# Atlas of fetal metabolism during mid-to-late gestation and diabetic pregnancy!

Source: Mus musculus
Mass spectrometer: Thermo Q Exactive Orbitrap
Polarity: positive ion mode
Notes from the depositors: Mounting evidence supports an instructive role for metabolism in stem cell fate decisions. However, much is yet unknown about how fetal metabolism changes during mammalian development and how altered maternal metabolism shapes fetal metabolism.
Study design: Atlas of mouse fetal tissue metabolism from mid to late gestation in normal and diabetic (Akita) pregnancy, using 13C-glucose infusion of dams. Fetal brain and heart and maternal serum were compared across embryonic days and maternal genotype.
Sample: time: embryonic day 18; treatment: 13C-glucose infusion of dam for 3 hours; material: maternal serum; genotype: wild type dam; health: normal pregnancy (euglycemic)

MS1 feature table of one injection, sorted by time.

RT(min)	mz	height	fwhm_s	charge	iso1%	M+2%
6.91	239.123	1.9e5	15	-	-	-
6.91	332.094	1.7e5	18	-	-	-
6.91	275.092	1.6e5	18	-	-	-
6.91	339.076	1.5e5	18	-	-	-
6.91	277.099	1.5e5	18	-	-	-
6.91	198.042	1.4e5	12	-	-	-
6.91	320.073	1.2e5	18	-	-	-
6.91	307.025	1.2e5	30	-	-	-
6.91	151.069	1.2e5	15	-	-	-
6.91	303.138	1.1e5	15	-	-	-
6.91	223.092	1.1e5	15	-	-	-
6.91	179.040	8.7e4	12	-	-	-
6.91	276.095	8.4e4	18	-	-	-
6.91	309.116	8.3e4	18	-	-	-
6.91	404.101	8.2e4	18	-	-	-
6.91	185.103	7.9e4	27	-	-	-
6.91	230.114	7.8e4	18	-	-	-
6.91	229.112	7.7e4	15	-	-	-
6.91	135.066	7.7e4	60	-	-	-
6.91	326.093	7.0e4	15	-	-	-
6.91	233.063	6.2e4	21	-	-	-
6.91	350.100	4.8e4	15	-	-	-
6.91	174.033	4.7e4	60	-	-	-
6.91	803.407	4.2e4	30	-	-	-
6.96	121.062	3.3e5	18	-	-	-
6.96	306.148	3.1e5	18	-	-	-
6.96	212.175	2.4e5	27	-	-	-
6.96	212.084	2.3e5	31	-	-	-
6.96	176.091	1.6e5	21	-	-	-
6.96	212.014	1.6e5	30	-	-	-
6.96	308.113	1.3e5	18	-	-	-
6.96	358.196	1.2e5	15	-	-	-
6.96	429.170	1.1e5	12	-	-	-
6.96	161.092	1.1e5	18	-	-	-
6.96	208.063	9.1e4	24	-	-	-
6.96	212.073	7.3e4	21	-	-	-
6.96	392.119	6.4e4	21	-	-	-
6.96	313.045	6.1e4	18	-	-	-
6.96	297.127	5.5e4	12	-	-	-
6.96	174.076	4.9e4	21	-	-	-
6.96	196.063	4.9e4	12	-	-	-
6.96	410.121	4.4e4	12	-	-	-
6.96	360.148	3.9e4	15	-	-	-
6.96	159.076	3.8e4	34	-	-	-
7.01	502.143	3.5e5	15	-	-	-
7.01	174.087	3.2e5	21	-	-	-
7.01	156.128	2.8e5	15	-	-	-
7.01	300.137	2.8e5	18	-	-	-
7.01	120.071	2.4e5	18	-	-	-
7.01	156.068	1.9e5	22	-	-	-
7.01	212.130	1.6e5	12	-	-	-
7.01	231.097	1.4e5	21	-	-	-
7.01	247.139	8.1e4	15	-	-	-
7.01	222.057	6.8e4	21	-	-	-
7.01	218.149	6.8e4	12	-	-	-
7.01	314.134	5.7e4	12	-	-	-
7.01	493.199	4.3e4	15	-	-	-
7.01	290.134	4.3e4	15	-	-	-
7.06	405.067	3.8e5	18	-	-	-
7.06	120.053	3.6e5	15	-	-	-
7.06	324.149	3.0e5	18	-	-	-
7.06	156.083	2.6e5	19	-	-	-
7.06	156.023	2.1e5	24	-	-	-
7.06	219.133	1.2e5	18	-	-	-
7.06	132.105	9.9e4	24	-	-	-
7.06	263.073	9.0e4	15	-	-	-
7.06	82.052	6.8e4	21	-	-	-
7.06	321.138	5.5e4	15	-	-	-
7.11	132.047	2.8e5	15	-	-	-
7.11	219.026	2.4e5	30	1	24	-
7.11	494.196	1.9e5	19	1	31	-
7.11	488.176	1.8e5	15	1	37	-
7.11	244.078	1.7e5	22	-	-	-
7.11	250.098	1.1e5	22	-	-	-
7.11	306.060	1.0e5	15	-	-	-
7.11	304.149	9.5e4	18	-	-	-
7.11	403.141	8.9e4	12	-	-	-
7.11	367.163	8.6e4	12	-	-	-
7.11	289.096	6.5e4	12	-	-	-
7.11	396.125	6.4e4	15	-	-	-
7.11	312.081	6.3e4	12	-	-	-
7.11	112.087	6.2e4	45	-	-	-
7.11	394.110	6.1e4	12	-	-	-
7.11	407.074	6.0e4	12	-	-	-
7.11	261.119	4.7e4	12	-	-	-
7.17	343.152	3.4e5	18	1	12	-
7.17	206.062	3.3e5	24	1	19	-
7.17	397.120	2.7e5	19	1	23	15
7.17	391.100	2.4e5	19	-	-	-
7.17	389.135	2.3e5	18	-	-	-
7.17	156.130	2.1e5	12	-	-	-
7.17	208.069	1.6e5	21	-	-	-
7.17	383.114	1.6e5	15	1	37	-
7.17	114.055	1.4e5	18	-	-	-
7.17	225.046	1.4e5	21	-	-	-
7.17	392.103	1.1e5	12	-	-	-
7.17	287.089	9.3e4	15	-	-	-
7.17	395.155	8.7e4	12	-	-	-
7.17	189.086	6.9e4	27	-	-	-
7.17	390.104	6.0e4	12	-	-	-
